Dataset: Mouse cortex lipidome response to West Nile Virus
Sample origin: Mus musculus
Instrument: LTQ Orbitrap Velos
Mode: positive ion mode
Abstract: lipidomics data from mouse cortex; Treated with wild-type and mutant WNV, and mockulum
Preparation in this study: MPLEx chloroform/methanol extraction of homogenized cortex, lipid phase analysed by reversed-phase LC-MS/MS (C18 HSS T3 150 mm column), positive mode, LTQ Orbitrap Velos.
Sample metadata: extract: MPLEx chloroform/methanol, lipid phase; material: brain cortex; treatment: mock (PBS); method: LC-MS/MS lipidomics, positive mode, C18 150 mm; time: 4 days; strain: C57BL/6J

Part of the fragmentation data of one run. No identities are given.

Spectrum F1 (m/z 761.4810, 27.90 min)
{135.080, 9};{149.095, 5};{151.075, 32};{184.073, 30};
{191.142, 100};{207.137, 30};{452.216, 4}

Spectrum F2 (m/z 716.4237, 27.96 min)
{164.982, 4};{191.085, 9};{207.040, 54};{285.044, 6};
{410.088, 100};{508.334, 9};{546.337, 4};{548.057, 66};
{604.254, 18};{660.284, 42};{698.602, 5}

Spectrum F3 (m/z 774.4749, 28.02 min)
{357.396, 6};{371.318, 10};{390.396, 13};{465.104, 6};
{489.850, 7};{492.502, 6};{515.428, 9};{528.238, 6};
{545.303, 5};{557.453, 9};{633.642, 15};{641.349, 9};
{676.517, 25};{677.254, 17};{680.546, 10};{689.353, 31};
{730.190, 18};{731.468, 20};{738.400, 8};{742.407, 7};
{756.544, 100};{757.540, 5}

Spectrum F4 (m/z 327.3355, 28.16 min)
{95.085, 8};{97.079, 5};{97.102, 5};{98.984, 100};
{100.922, 5};{105.033, 6};{137.023, 9};{153.069, 11};
{164.920, 18};{174.992, 17};{184.888, 7};{195.028, 6};
{215.069, 30};{229.102, 7};{233.036, 25};{251.045, 10};
{260.042, 6};{262.236, 5};{282.273, 5};{295.277, 6};
{310.005, 5};{327.338, 14}

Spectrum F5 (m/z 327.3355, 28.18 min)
{174.985, 6};{189.145, 4};{250.961, 100};{253.083, 7};
{267.090, 7};{271.215, 7};{281.188, 36};{285.105, 4};
{309.289, 21}

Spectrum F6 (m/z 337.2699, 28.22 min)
{135.102, 6};{145.101, 8};{162.082, 7};{177.146, 7};
{215.134, 7};{217.045, 9};{221.209, 6};{225.104, 8};
{233.086, 7};{241.125, 7};{263.181, 8};{277.098, 8};
{278.157, 10};{279.232, 19};{281.266, 39};{291.318, 14};
{294.171, 8};{295.151, 22};{301.255, 24};{307.322, 63};
{319.282, 100};{320.243, 9}

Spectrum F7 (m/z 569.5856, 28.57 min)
{284.294, 51};{285.297, 100};{286.300, 55};{297.916, 4};
{542.384, 4}

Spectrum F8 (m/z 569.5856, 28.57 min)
{284.281, 52};{285.289, 100};{286.287, 49}

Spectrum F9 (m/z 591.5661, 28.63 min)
{279.236, 5};{284.309, 14};{306.310, 34};{307.272, 46};
{308.312, 42};{449.944, 5};{462.660, 5};{465.423, 9};
{472.546, 4};{493.376, 6};{505.884, 22};{506.868, 6};
{509.385, 6};{513.290, 5};{531.313, 7};{546.838, 5};
{555.563, 5};{561.469, 5};{573.506, 100};{574.461, 47};
{575.636, 6};{582.504, 13}

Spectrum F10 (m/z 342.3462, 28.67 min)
{118.842, 19};{128.953, 34};{142.924, 18};{270.190, 16};
{274.715, 17};{324.325, 100};{325.307, 33}

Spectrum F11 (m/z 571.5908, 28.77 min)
{120.045, 4};{128.953, 23};{163.889, 4};{215.903, 4};
{276.911, 4};{286.299, 6};{287.305, 5};{307.240, 6};
{356.760, 5};{373.672, 5};{374.199, 48};{401.271, 100};
{406.377, 5};{428.205, 8};{446.846, 8};{487.656, 5};
{519.895, 4}

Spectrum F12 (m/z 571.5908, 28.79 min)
{156.129, 14};{186.172, 12};{199.035, 12};{231.010, 14};
{234.956, 25};{303.340, 10};{310.269, 23};{361.261, 48};
{363.194, 18};{401.219, 14};{467.372, 16};{484.445, 10};
{486.594, 34};{487.254, 33};{506.268, 20};{514.330, 14};
{527.538, 11};{536.534, 21};{539.531, 17};{553.305, 100};
{554.373, 75};{556.161, 30}

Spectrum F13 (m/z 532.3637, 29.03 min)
{128.953, 12};{369.335, 5};{375.171, 100};{431.233, 64};
{471.284, 8};{487.297, 16};{489.294, 44}

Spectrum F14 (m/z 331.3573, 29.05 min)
{98.984, 100};{108.044, 36};{114.950, 10};{128.953, 58};
{164.918, 14};{191.840, 11};{240.263, 10};{293.172, 11};
{326.664, 11}

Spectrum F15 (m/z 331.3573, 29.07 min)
{108.076, 14};{123.107, 11};{157.005, 5};{189.168, 6};
{190.900, 8};{199.107, 8};{203.157, 13};{205.145, 10};
{234.986, 7};{241.138, 6};{241.807, 7};{243.285, 5};
{247.191, 5};{253.044, 79};{253.752, 8};{255.038, 86};
{271.144, 20};{273.149, 27};{289.059, 23};{299.299, 22};
{303.336, 6};{313.298, 100}

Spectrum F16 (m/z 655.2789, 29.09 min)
{297.252, 5};{543.134, 4};{570.141, 12};{599.346, 12};
{619.240, 4};{637.508, 17};{638.329, 100}

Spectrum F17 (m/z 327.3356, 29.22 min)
{174.989, 4};{250.920, 100};{253.158, 6};{267.094, 10};
{268.806, 6};{281.173, 35};{299.279, 5};{309.184, 23};
{310.244, 5}

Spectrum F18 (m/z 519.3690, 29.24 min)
{362.187, 75};{418.249, 100};{474.312, 41}

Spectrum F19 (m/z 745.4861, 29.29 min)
{191.034, 60};{410.126, 25};{508.246, 7};{532.185, 29};
{554.274, 38};{555.267, 25};{588.267, 31};{644.316, 100};
{644.990, 5};{699.717, 16};{700.451, 94}

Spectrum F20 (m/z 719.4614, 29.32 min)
{135.080, 14};{136.083, 7};{149.095, 6};{191.142, 100};
{192.146, 75};{193.149, 14};{463.219, 4};{621.481, 6};
{719.459, 34}

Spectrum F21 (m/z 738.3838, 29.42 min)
{548.265, 100};{549.551, 5};{639.743, 9};{694.640, 6};
{719.659, 4};{729.528, 5}

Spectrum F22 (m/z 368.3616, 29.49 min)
{102.099, 5};{106.066, 10};{111.083, 4};{199.975, 9};
{216.101, 5};{282.215, 5};{284.059, 6};{294.285, 6};
{305.241, 6};{308.291, 8};{326.849, 17};{333.255, 7};
{336.337, 35};{340.271, 6};{350.234, 100};{351.329, 32}

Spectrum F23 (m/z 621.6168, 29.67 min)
{294.267, 5};{310.242, 49};{311.287, 100};{312.332, 68};
{536.261, 7};{561.323, 5};{577.376, 8};{578.273, 5};
{603.473, 8};{604.484, 5}

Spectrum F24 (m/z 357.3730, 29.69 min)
{115.004, 43};{133.038, 14};{142.032, 9};{225.118, 8};
{227.154, 9};{228.184, 9};{245.185, 100};{247.139, 16};
{255.177, 17};{260.890, 13};{265.323, 8};{266.959, 10};
{274.907, 9};{283.198, 25};{297.100, 18};{311.386, 10};
{312.294, 13};{315.227, 21};{321.178, 16};{322.136, 14};
{339.171, 67};{340.013, 21}

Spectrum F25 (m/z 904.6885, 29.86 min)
{341.321, 4};{635.437, 5};{719.660, 6};{816.995, 8};
{817.638, 22};{818.624, 5};{845.572, 6};{886.780, 6};
{887.683, 100}

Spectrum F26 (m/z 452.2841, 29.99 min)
{317.291, 5};{324.334, 5};{332.404, 5};{342.238, 5};
{367.130, 7};{370.332, 4};{380.295, 4};{392.322, 9};
{406.733, 14};{407.357, 100};{416.237, 8};{420.507, 6};
{433.493, 16};{434.373, 30};{435.387, 37};{443.708, 7}

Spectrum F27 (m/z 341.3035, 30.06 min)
{81.074, 12};{83.104, 10};{85.099, 7};{95.082, 17};
{97.106, 20};{109.150, 18};{111.099, 13};{123.059, 17};
{125.098, 4};{137.110, 14};{151.068, 5};{249.224, 16};
{267.234, 53};{285.243, 100}

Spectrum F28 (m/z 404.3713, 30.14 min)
{136.975, 17};{329.250, 16};{330.208, 100};{341.209, 8};
{359.201, 5};{386.295, 12};{387.305, 15}

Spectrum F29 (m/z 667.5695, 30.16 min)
{149.079, 13};{155.146, 11};{184.142, 7};{202.139, 100};
{272.242, 27};{279.207, 11};{280.181, 22};{296.339, 50};
{314.381, 9};{354.306, 44};{370.389, 28};{424.507, 8};
{479.386, 7};{555.444, 7};{593.426, 9};{608.971, 20};
{609.651, 99};{611.517, 20};{622.403, 16};{649.671, 27};
{650.338, 12};{667.564, 54}

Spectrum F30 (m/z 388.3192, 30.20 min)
{95.075, 11};{163.153, 26};{183.173, 16};{208.073, 11};
{232.904, 12};{244.884, 16};{246.897, 13};{252.188, 20};
{260.305, 6};{265.223, 28};{267.174, 11};{268.208, 5};
{312.311, 6};{314.250, 27};{328.368, 6};{340.393, 10};
{341.245, 11};{343.194, 66};{345.069, 7};{370.370, 39};
{371.343, 100};{372.248, 20}

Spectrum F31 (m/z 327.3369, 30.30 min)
{174.925, 7};{210.177, 5};{250.994, 100};{253.134, 8};
{254.201, 6};{285.098, 5};{309.242, 11}

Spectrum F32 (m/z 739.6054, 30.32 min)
{233.208, 23};{355.418, 28};{380.066, 52};{503.167, 45};
{540.946, 22};{561.434, 29};{590.196, 38};{598.607, 34};
{599.611, 100};{631.448, 20};{642.557, 40};{653.252, 23};
{655.391, 48};{667.305, 21};{680.552, 25};{695.667, 29};
{697.570, 33};{710.190, 30};{715.580, 31};{722.344, 65};
{723.418, 69};{729.109, 26}

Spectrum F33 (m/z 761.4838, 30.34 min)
{183.989, 9};{203.101, 5};{219.142, 100};{576.310, 4};
{632.406, 8};{687.671, 6};{688.386, 14};{743.789, 8};
{744.477, 19}

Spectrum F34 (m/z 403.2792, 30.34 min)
{137.018, 27};{206.072, 9};{320.213, 18};{329.242, 100};
{386.260, 18};{403.285, 29}

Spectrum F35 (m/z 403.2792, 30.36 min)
{136.921, 15};{206.049, 9};{320.177, 14};{329.183, 100};
{386.239, 35}

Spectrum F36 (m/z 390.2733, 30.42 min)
{170.075, 4};{171.038, 4};{206.023, 13};{206.971, 14};
{306.158, 18};{307.224, 35};{372.273, 18};{373.201, 100}

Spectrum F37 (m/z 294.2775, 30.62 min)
{135.137, 4};{170.075, 14};{175.119, 6};{184.118, 6};
{196.224, 7};{210.262, 11};{224.182, 6};{241.170, 5};
{258.116, 4};{259.248, 12};{265.279, 13};{276.227, 72};
{277.231, 100}

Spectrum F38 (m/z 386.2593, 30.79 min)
{159.111, 5};{174.157, 9};{203.170, 7};{213.095, 9};
{220.045, 7};{247.056, 8};{255.054, 11};{268.217, 6};
{283.205, 6};{294.166, 8};{297.129, 17};{304.070, 24};
{325.354, 8};{326.147, 12};{327.107, 8};{341.266, 27};
{341.979, 18};{344.312, 8};{350.400, 10};{368.230, 97};
{369.340, 100};{370.193, 9}

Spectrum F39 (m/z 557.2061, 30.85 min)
{183.064, 12};{340.004, 13};{539.524, 11};{540.167, 100}

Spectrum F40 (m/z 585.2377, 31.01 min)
{172.208, 7};{294.246, 10};{312.209, 9};{341.241, 4};
{387.025, 5};{389.325, 4};{391.327, 7};{415.321, 5};
{500.964, 6};{507.400, 7};{521.574, 100};{522.483, 60};
{524.441, 7};{525.361, 6};{527.544, 5};{539.436, 35};
{540.360, 29};{542.085, 5};{566.527, 8};{567.459, 41};
{568.456, 14};{576.657, 47}

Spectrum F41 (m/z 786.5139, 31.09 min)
{184.009, 4};{208.109, 5};{225.083, 6};{433.380, 79};
{473.507, 9};{518.242, 10};{562.479, 39};{579.518, 8};
{645.527, 39};{662.560, 8};{663.522, 11};{674.274, 5};
{688.239, 8};{703.812, 6};{710.701, 12};{721.210, 5};
{726.972, 8};{730.289, 40};{731.271, 7};{743.420, 100};
{768.981, 16};{770.169, 6}

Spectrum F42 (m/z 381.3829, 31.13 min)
{253.301, 4};{273.249, 5};{291.317, 20};{309.245, 100};
{317.741, 5};{321.180, 8};{327.349, 7};{339.298, 7};
{353.386, 4};{363.305, 70};{364.139, 5}

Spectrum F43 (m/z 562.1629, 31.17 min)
{305.158, 9};{334.155, 59};{361.421, 66};{362.260, 17};
{432.345, 21};{448.713, 16};{477.017, 42};{481.373, 10};
{486.327, 12};{499.483, 19};{501.508, 12};{502.313, 11};
{504.504, 29};{505.367, 19};{506.248, 21};{513.663, 10};
{517.661, 42};{526.429, 11};{543.603, 34};{544.403, 100};
{545.352, 27};{553.656, 28}

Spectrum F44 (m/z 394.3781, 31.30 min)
{130.139, 41};{142.133, 7};{191.017, 4};{309.172, 6};
{321.231, 6};{323.294, 4};{331.211, 5};{336.279, 4};
{348.324, 9};{349.295, 16};{352.365, 10};{358.348, 7};
{376.303, 100};{377.307, 10}

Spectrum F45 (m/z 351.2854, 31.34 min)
{125.048, 8};{180.196, 8};{199.186, 13};{203.124, 8};
{205.149, 10};{222.193, 13};{229.983, 7};{235.156, 17};
{237.254, 9};{267.007, 12};{285.298, 16};{287.312, 10};
{291.213, 17};{293.122, 11};{304.285, 17};{305.205, 11};
{307.298, 14};{309.200, 20};{315.255, 25};{316.220, 19};
{333.215, 100};{334.320, 78}

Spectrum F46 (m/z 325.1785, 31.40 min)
{163.170, 5};{184.239, 5};{198.232, 6};{212.175, 7};
{226.184, 9};{240.198, 5};{254.254, 5};{269.216, 14};
{289.337, 50};{290.282, 32};{307.230, 100};{308.303, 64}

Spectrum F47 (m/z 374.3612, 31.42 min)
{157.112, 40};{214.113, 32};{243.073, 29};{248.261, 91};
{259.291, 35};{267.068, 21};{330.371, 24};{339.290, 100};
{356.701, 69}

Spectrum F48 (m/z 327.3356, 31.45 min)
{95.085, 4};{98.984, 100};{155.127, 4};{164.920, 25};
{174.991, 31};{215.070, 22};{233.035, 7};{246.880, 4};
{266.869, 5};{297.259, 5};{310.309, 5};{327.340, 23}

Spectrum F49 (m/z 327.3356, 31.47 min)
{99.021, 4};{171.102, 5};{175.059, 6};{189.175, 5};
{217.206, 7};{235.163, 5};{250.978, 100};{253.130, 5};
{266.972, 22};{281.302, 8};{285.153, 7};{297.672, 4};
{309.229, 20};{310.279, 9}

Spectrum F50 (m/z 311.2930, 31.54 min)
{152.009, 4};{220.201, 9};{222.147, 5};{239.239, 29};
{240.175, 100};{256.264, 7};{257.252, 14};{258.190, 75};
{294.165, 4};{295.311, 10}

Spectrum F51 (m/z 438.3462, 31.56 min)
{392.327, 21};{393.282, 100};{403.430, 5};{420.299, 18};
{421.428, 5}

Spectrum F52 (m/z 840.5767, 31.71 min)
{207.961, 8};{341.280, 9};{534.220, 5};{633.628, 8};
{655.572, 100};{681.602, 6};{699.543, 25};{740.625, 7};
{742.738, 11};{753.598, 22};{779.563, 4};{780.861, 5};
{781.550, 5};{782.618, 5};{797.650, 11};{804.580, 16};
{822.523, 67}

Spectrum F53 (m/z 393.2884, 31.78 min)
{113.153, 12};{119.139, 15};{149.113, 43};{150.099, 40};
{151.073, 20};{154.958, 59};{165.151, 11};{167.080, 17};
{243.233, 13};{260.986, 23};{262.124, 21};{280.250, 29};
{281.200, 64};{295.232, 15};{305.155, 13};{307.754, 19};
{317.151, 14};{322.345, 18};{336.951, 14};{348.160, 11};
{352.437, 18};{375.358, 100}

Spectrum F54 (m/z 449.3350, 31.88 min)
{235.232, 7};{263.167, 5};{278.286, 5};{288.729, 7};
{329.383, 5};{337.337, 8};{361.173, 6};{363.333, 6};
{365.317, 5};{386.172, 12};{387.282, 6};{391.217, 11};
{395.141, 9};{403.224, 5};{404.198, 24};{408.426, 8};
{413.290, 10};{421.474, 7};{431.269, 100};{432.318, 24};
{433.159, 6};{449.335, 81}

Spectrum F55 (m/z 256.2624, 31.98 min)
{85.091, 7};{88.121, 31};{100.086, 8};{111.842, 6};
{144.114, 15};{164.167, 5};{172.207, 20};{178.179, 10};
{180.056, 18};{186.211, 24};{191.173, 11};{196.221, 13};
{199.160, 15};{200.198, 17};{210.227, 14};{214.169, 8};
{224.179, 9};{238.166, 100};{239.080, 12}

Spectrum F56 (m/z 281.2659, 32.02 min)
{125.106, 5};{128.103, 7};{137.052, 7};{139.054, 5};
{156.110, 5};{163.197, 10};{165.140, 5};{177.118, 18};
{191.035, 8};{223.275, 4};{245.057, 6};{247.289, 90};
{263.275, 7};{265.264, 100}

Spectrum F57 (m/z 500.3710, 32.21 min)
{253.966, 10};{289.062, 6};{290.141, 26};{297.213, 9};
{325.172, 66};{328.311, 8};{381.178, 12};{397.187, 13};
{399.148, 66};{415.165, 30};{416.040, 6};{417.234, 6};
{437.333, 34};{441.378, 7};{443.049, 6};{455.245, 100};
{455.902, 10};{465.180, 8};{467.330, 10};{468.567, 7};
{482.458, 35};{483.432, 96}

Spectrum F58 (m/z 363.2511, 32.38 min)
{99.114, 35};{149.045, 15};{247.105, 100};{265.093, 20};
{305.196, 4};{307.196, 4};{345.313, 18};{346.131, 4}

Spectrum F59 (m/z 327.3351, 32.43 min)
{98.984, 100};{128.952, 8};{153.069, 13};{164.920, 26};
{174.991, 17};{233.035, 25};{251.046, 10};{256.262, 33};
{257.267, 20}

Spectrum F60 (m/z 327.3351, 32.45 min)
{174.973, 10};{239.233, 6};{250.986, 100};{255.270, 8};
{267.108, 7};{268.192, 8};{281.289, 19};{309.203, 21}

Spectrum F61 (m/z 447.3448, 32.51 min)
{141.128, 25};{289.066, 64};{302.293, 4};{303.217, 6};
{307.288, 20};{349.326, 5};{373.316, 5};{387.116, 4};
{402.473, 6};{411.445, 5};{429.369, 100};{430.446, 26};
{431.194, 17};{447.347, 54}

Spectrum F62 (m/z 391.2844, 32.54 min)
{71.065, 7};{113.057, 31};{148.979, 95};{166.939, 18};
{261.020, 23};{279.100, 100}

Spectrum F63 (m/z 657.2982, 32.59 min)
{98.950, 51};{128.953, 100};{131.883, 53};{140.818, 69};
{178.099, 49};{207.837, 53};{211.922, 48};{251.176, 60};
{343.410, 50};{391.310, 54};{396.475, 55};{425.344, 55};
{507.771, 55};{538.677, 58}
